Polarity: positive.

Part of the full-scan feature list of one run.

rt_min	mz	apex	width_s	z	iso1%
17.97	271.889	2.6e1	8	-	-
17.98	494.815	2.7e1	5	-	-
17.98	146.978	2.3e1	5	-	-
17.98	127.455	2.0e1	9	-	-
17.98	109.023	2.0e1	10	-	-
17.98	375.782	1.4e1	5	-	-
17.99	137.985	2.0e1	4	-	-
17.99	237.370	6.1e0	4	-	-
18.00	223.989	2.3e1	5	-	-
18.00	180.991	1.7e1	3	-	-
18.00	454.787	1.2e1	4	-	-
18.00	277.866	1.0e1	6	-	-
18.00	117.959	1.6e1	2	-	-
18.00	392.776	1.3e1	3	-	-
18.01	259.882	4.8e1	4	-	-
18.01	260.873	3.5e1	7	-	-
18.01	129.955	2.6e1	6	-	-
18.01	525.717	1.8e1	6	-	-
18.02	238.370	1.5e1	4	-	-
18.02	208.420	1.0e1	3	-	-
18.03	131.972	2.8e1	11	-	-
18.03	143.036	1.0e1	4	-	-
18.03	186.419	7.4e0	7	-	-
18.04	512.818	3.5e1	4	-	-
18.04	183.992	1.5e1	4	-	-
18.04	125.469	1.3e1	8	-	-
18.04	127.963	1.1e1	5	-	-
18.04	455.770	8.1e0	4	-	-
18.05	144.979	2.5e1	5	-	-
18.05	714.584	9.1e0	6	-	-
18.05	110.517	2.5e1	5	-	-
18.05	134.478	8.1e0	3	-	-
18.06	112.956	5.0e1	5	-	-
18.06	318.798	2.7e1	5	-	-
18.06	105.959	9.1e0	8	-	-
18.06	507.695	6.1e0	3	-	-
18.07	156.968	3.5e1	10	-	-
18.07	295.881	1.5e1	6	-	-
18.08	145.932	4.8e1	7	-	-
18.08	509.713	2.8e1	6	-	-
18.08	262.858	2.6e1	9	-	-
18.08	136.459	1.3e1	6	-	-
18.09	305.897	1.9e1	10	-	-
18.09	146.976	1.5e1	7	-	-
18.09	280.883	7.1e0	3	-	-
18.10	480.717	2.2e1	8	-	-
18.10	265.864	1.1e1	5	-	-
18.10	243.893	9.1e0	5	-	-
18.10	304.886	3.7e1	5	-	-
18.10	217.855	1.6e1	6	-	-
18.10	310.854	9.1e0	5	-	-
18.11	361.797	1.6e1	7	-	-
18.11	102.011	1.1e1	5	-	-
18.11	113.021	6.1e0	2	-	-
18.12	193.924	1.2e1	8	-	-
18.12	277.863	1.1e1	4	-	-
18.13	276.895	2.9e1	5	-	-
18.13	111.520	6.1e0	5	-	-
18.14	130.007	1.3e1	6	-	-
18.15	303.887	3.5e1	4	-	-
18.15	108.962	1.0e1	7	-	-
18.16	143.962	5.3e1	7	-	-
18.16	318.795	2.9e1	3	-	-
18.16	288.893	2.2e1	6	-	-
18.16	244.874	3.2e1	4	-	-
18.16	218.870	1.7e1	6	-	-
18.16	261.883	1.3e1	4	-	-
18.17	304.893	2.9e1	9	-	-
18.18	552.652	9.6e0	3	-	-
18.18	187.956	7.2e0	5	-	-
18.19	125.966	1.5e1	4	-	-
18.19	153.005	1.0e1	5	-	-
18.20	420.763	6.1e0	4	-	-
18.21	453.786	2.9e1	8	1	21
18.21	480.724	2.5e1	5	-	-
18.21	100.508	2.0e1	17	-	-
18.21	124.958	9.1e0	5	-	-
18.21	263.868	4.9e1	6	-	-
18.21	149.954	1.8e1	4	-	-
18.21	248.863	1.7e1	4	-	-
18.22	163.943	1.0e1	5	-	-
18.22	510.716	6.1e0	5	-	-
18.23	217.859	1.6e1	5	-	-
18.24	115.969	4.4e1	8	-	-
18.24	244.871	2.5e1	4	-	-
18.24	108.958	9.2e0	5	-	-
18.25	218.875	1.7e1	5	-	-
18.25	129.951	8.6e0	5	-	-
18.27	305.895	1.6e1	5	-	-
18.27	163.945	1.0e1	5	-	-
18.28	143.961	5.1e1	32	-	-
18.28	184.995	1.3e1	5	-	-
18.29	363.785	3.6e1	4	-	-
18.29	131.972	1.8e1	3	-	-
18.30	276.892	1.7e1	3	-	-
18.30	187.949	1.0e1	3	-	-
18.31	275.892	1.8e1	5	-	-
18.31	107.950	1.1e1	7	-	-
18.31	217.863	1.0e1	4	-	-
18.31	151.948	7.1e0	3	-	-
18.32	287.895	4.4e1	6	-	-
18.32	241.885	2.7e1	6	-	-
18.32	112.017	1.2e1	4	-	-
18.32	130.007	9.8e0	7	-	-
18.32	364.793	8.1e0	3	-	-
18.32	140.961	2.4e1	4	-	-
18.33	100.932	1.4e1	5	-	-
18.34	112.959	2.1e1	10	-	-
18.34	100.012	9.0e0	5	-	-
18.35	156.965	1.2e1	4	-	-
18.38	453.792	1.4e1	3	-	-
18.40	145.934	4.6e1	4	-	-
18.40	262.863	1.6e1	6	-	-
18.40	100.965	7.1e0	3	-	-
18.40	137.965	6.5e0	3	-	-
18.40	103.953	6.1e0	4	-	-
18.42	263.872	2.8e1	5	-	-
18.44	117.941	3.9e1	3	-	-
18.44	408.782	2.4e1	3	-	-
18.44	247.862	1.1e1	5	-	-
18.45	287.893	1.9e1	4	-	-
18.46	241.884	2.1e1	10	-	-
18.46	195.918	7.1e0	6	-	-
18.47	115.968	2.2e1	3	-	-
18.48	163.936	1.1e1	9	-	-
18.48	171.995	6.1e0	3	-	-
18.49	145.933	4.8e1	10	-	-
18.49	107.953	1.8e1	11	-	-
18.49	163.945	9.1e0	5	-	-
18.49	142.964	5.0e1	9	-	-
18.49	111.026	1.6e1	5	-	-
18.50	186.957	3.7e1	10	-	-
18.50	217.861	1.3e1	8	-	-
18.50	304.891	1.1e1	5	-	-
18.50	100.511	1.0e1	2	-	-
18.50	125.969	8.1e0	3	-	-
18.50	130.003	7.1e0	3	-	-
18.52	139.964	3.8e1	4	-	-
18.52	115.975	1.7e1	4	-	-
18.53	114.965	2.5e1	3	-	-
18.54	235.872	1.2e1	2	-	-
18.54	146.936	1.9e1	5	-	-
18.55	263.865	3.0e1	4	-	-
18.55	111.971	2.7e1	7	-	-
18.56	159.975	2.5e1	4	-	-
18.56	125.975	7.1e0	3	-	-
18.58	184.980	9.1e0	4	-	-
18.60	142.961	3.5e1	18	-	-
18.60	117.937	3.7e1	13	-	-
18.60	154.969	1.3e1	2	-	-
18.62	107.950	2.2e1	14	-	-
18.62	115.966	9.1e0	4	-	-
18.62	131.979	8.2e0	6	-	-
18.64	135.948	2.7e1	19	-	-
18.65	159.971	2.4e1	4	-	-
18.65	112.955	1.1e1	6	-	-
18.65	193.927	1.1e1	5	-	-
18.65	303.877	9.4e0	6	-	-
18.65	246.860	3.8e1	4	-	-
18.65	100.930	1.9e1	7	-	-
18.66	218.867	7.1e0	3	-	-
18.67	145.929	3.6e1	6	-	-
18.67	182.984	2.5e1	5	-	-
18.67	244.863	7.1e0	4	-	-
18.68	137.964	9.1e0	8	-	-
18.70	154.976	2.0e1	4	-	-
18.71	125.963	8.3e0	3	-	-
18.71	139.967	3.9e1	6	-	-
18.71	186.957	3.7e1	24	-	-
18.71	100.934	2.4e1	20	-	-
18.73	303.886	8.1e0	9	-	-
18.74	117.933	3.7e1	4	-	-
18.74	146.942	2.1e1	4	-	-
18.74	287.895	1.1e1	9	-	-
18.75	128.952	4.7e1	14	-	-
18.75	159.967	2.6e1	11	-	-
18.76	146.937	2.5e1	15	-	-
18.76	193.926	1.3e1	4	-	-
18.76	157.997	1.0e1	5	-	-
18.81	139.968	3.0e1	3	-	-
18.81	141.003	1.0e1	3	-	-
18.81	130.010	8.4e0	5	-	-
18.82	111.973	1.4e1	5	-	-
18.83	101.974	1.0e1	4	-	-
18.85	453.790	1.5e1	5	-	-
18.85	236.936	7.1e0	4	-	-
18.86	139.962	2.4e1	6	-	-
18.87	145.928	4.4e1	10	-	-
18.87	101.964	8.1e0	5	-	-
18.87	260.876	6.3e0	3	-	-
18.90	100.935	2.3e1	13	-	-
18.90	114.970	2.0e1	3	-	-
18.90	107.956	1.8e1	4	-	-
18.91	241.889	1.2e1	5	-	-
18.92	143.962	4.6e1	10	-	-
18.93	193.927	1.2e1	5	-	-
18.93	140.960	9.1e0	5	-	-
18.93	154.962	6.1e0	5	-	-
18.94	182.966	1.9e1	4	-	-
18.94	193.922	1.1e1	5	-	-
18.98	107.952	2.4e1	8	-	-
18.98	144.964	7.1e0	4	-	-
18.98	135.945	3.8e1	4	-	-
18.98	111.972	1.0e1	3	-	-
18.98	112.951	6.1e0	5	-	-
18.99	146.939	2.8e1	16	-	-
19.02	112.970	7.1e0	8	-	-
19.03	143.960	3.6e1	5	-	-
19.04	163.939	1.6e1	9	-	-
19.04	145.931	3.4e1	4	-	-
19.04	142.959	2.0e1	8	-	-
19.04	241.888	1.1e1	3	-	-
19.04	147.954	7.1e0	5	-	-
19.05	107.951	1.7e1	3	-	-
19.06	117.937	5.2e1	25	-	-
19.09	142.964	2.5e1	6	-	-
19.09	195.913	9.6e0	4	-	-
19.10	263.861	1.4e1	4	-	-
19.12	100.931	2.6e1	19	-	-
19.12	114.973	1.5e1	4	-	-
19.12	106.991	7.1e0	4	-	-
19.13	143.961	3.6e1	5	-	-
19.13	111.026	8.9e0	4	-	-
19.14	128.951	3.9e1	3	-	-
19.15	135.947	4.4e1	35	-	-
19.15	107.954	2.6e1	10	-	-
19.16	102.092	8.1e0	3	-	-
19.16	144.960	7.1e0	4	-	-
19.18	241.883	1.1e1	4	-	-
19.20	235.870	1.0e1	4	-	-
19.21	408.785	1.0e1	11	-	-
19.21	182.957	9.1e0	4	-	-
19.21	111.966	8.1e0	4	-	-
19.22	114.967	1.7e1	4	-	-
19.25	139.965	2.2e1	6	-	-
19.26	195.913	1.0e1	5	-	-
19.26	156.962	7.1e0	4	-	-
19.27	258.890	1.7e1	6	-	-
19.27	246.863	1.3e1	5	-	-
19.28	143.959	3.4e1	15	-	-
19.28	163.942	1.7e1	9	-	-
19.29	117.938	5.1e1	10	-	-
19.30	453.787	1.2e1	2	-	-
19.31	135.949	4.1e1	8	-	-
19.31	106.987	6.1e0	4	-	-
19.31	139.971	1.5e1	4	-	-
19.31	102.092	8.1e0	4	-	-
19.32	156.974	6.1e0	8	-	-
19.35	241.878	1.1e1	4	-	-
19.36	262.852	1.1e1	6	-	-
19.37	102.017	6.1e0	5	-	-
19.39	258.887	1.6e1	7	-	-
19.41	223.064	6.1e0	4	-	-
19.43	145.930	3.9e1	12	-	-
19.43	163.938	1.7e1	3	-	-
